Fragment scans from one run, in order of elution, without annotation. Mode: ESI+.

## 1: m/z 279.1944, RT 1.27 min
122.9564 11.5 / 136.9972 10.3 / 146.0048 10.9 / 162.9747 12.1 / 183.9160 10.7 / 184.0348 10.7 / 200.9528 15.7 / 212.0781 10.7 / 233.0504 10.0 / 254.8906 11.1
272.0332 10.7 / 277.1496 10.7 / 277.1859 9.6 / 279.1930 100.0

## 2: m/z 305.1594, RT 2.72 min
113.0709 10.6 / 126.0969 8.1 / 155.1032 8.3 / 175.0638 7.9 / 196.0400 10.4 / 213.0386 9.1 / 215.0829 8.3 / 224.9994 7.7 / 226.1203 7.7 / 227.0821 8.4
230.1698 9.1 / 294.9026 7.9 / 303.1435 8.6 / 305.1552 100.0

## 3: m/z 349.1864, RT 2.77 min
136.9784 5.5 / 178.0893 7.8 / 180.0228 5.4 / 209.1087 4.6 / 241.0935 5.0 / 266.0489 4.7 / 277.0853 4.8 / 295.9457 5.8 / 297.0321 5.4 / 301.0798 4.7
306.1640 4.9 / 308.9599 4.7 / 347.1661 11.8 / 349.1823 100.0

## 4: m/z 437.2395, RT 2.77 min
199.1032 7.8 / 207.0358 6.9 / 227.0909 10.3 / 250.0611 7.7 / 265.0402 8.5 / 299.0594 7.7 / 315.8160 9.2 / 357.1058 7.2 / 373.0390 6.9 / 377.0206 7.4
388.0604 8.6 / 398.0831 7.0 / 435.0927 7.7 / 437.2362 100.0

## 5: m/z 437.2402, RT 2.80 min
154.9837 9.3 / 221.8843 10.0 / 224.0885 11.7 / 295.0597 9.5 / 315.1339 12.3 / 337.0442 9.1 / 349.9695 9.5 / 359.1286 10.2 / 368.6583 12.6 / 379.0958 9.6
420.9261 11.2 / 435.1068 12.4 / 435.2143 16.8 / 437.2354 100.0

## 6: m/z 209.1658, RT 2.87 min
125.0018 13.2 / 138.0546 14.4 / 157.0500 10.8 / 166.0492 13.8 / 169.0773 11.0 / 171.0760 17.5 / 173.0654 11.8 / 177.0470 11.4 / 183.2229 11.0 / 184.9756 11.4
184.9999 11.2 / 186.9732 10.6 / 207.1446 26.3 / 209.1638 100.0

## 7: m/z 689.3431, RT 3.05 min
200.1159 6.0 / 208.1001 5.5 / 278.1072 5.5 / 287.1851 5.6 / 363.2674 6.7 / 448.7180 6.7 / 449.2283 13.4 / 527.2902 10.1 / 529.3011 6.2 / 621.2305 5.7
630.6019 6.3 / 687.2292 9.5 / 687.3193 5.5 / 689.3350 100.0

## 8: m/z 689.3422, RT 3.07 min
146.0602 5.3 / 263.0033 8.0 / 378.1972 6.4 / 391.1806 5.5 / 440.2169 5.6 / 448.7198 6.0 / 449.2157 7.5 / 527.2804 17.7 / 528.2764 14.3 / 528.4894 6.1
529.3229 5.6 / 625.1608 6.6 / 687.2617 5.4 / 689.3358 100.0

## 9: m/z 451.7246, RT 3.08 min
224.1049 14.3 / 357.7011 11.4 / 360.6509 11.5 / 396.1881 16.6 / 409.1600 11.7 / 409.2003 15.5 / 439.7030 14.5 / 441.2113 19.2 / 441.7225 14.0 / 442.7218 15.6
448.7104 100.0 / 449.2129 79.0 / 449.7148 25.5 / 451.7182 37.6

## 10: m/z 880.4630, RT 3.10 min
219.1418 2.9 / 232.0580 2.6 / 239.1208 2.8 / 335.1544 2.5 / 384.1657 2.6 / 406.0857 2.6 / 451.7077 2.7 / 521.9753 2.6 / 699.2700 2.6 / 852.4748 3.8
863.4310 4.2 / 878.4230 2.7 / 878.5528 2.8 / 880.4513 100.0

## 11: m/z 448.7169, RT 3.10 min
339.1758 4.8 / 366.0760 4.9 / 373.6857 8.8 / 384.1813 4.8 / 417.1961 7.2 / 417.6946 5.3 / 422.3570 4.7 / 425.1999 6.2 / 430.6961 8.1 / 431.2007 8.2
431.6767 4.8 / 439.7074 8.0 / 440.2091 4.7 / 448.7114 100.0

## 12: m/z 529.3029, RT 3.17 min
213.1084 7.5 / 236.1049 8.1 / 237.1489 7.4 / 240.9184 7.9 / 357.1363 7.4 / 440.6967 7.6 / 443.1653 9.6 / 460.4679 8.1 / 465.8365 9.4 / 515.2849 8.8
527.2078 7.9 / 527.2825 10.4 / 527.3557 9.0 / 529.2960 100.0

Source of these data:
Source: Cyanobacteria
Mass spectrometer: maXis
Preparation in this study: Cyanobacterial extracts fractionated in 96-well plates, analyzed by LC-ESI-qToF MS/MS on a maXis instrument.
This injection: method: LC-ESI-qToF MS/MS, maXis
Project: Cyanobacteria
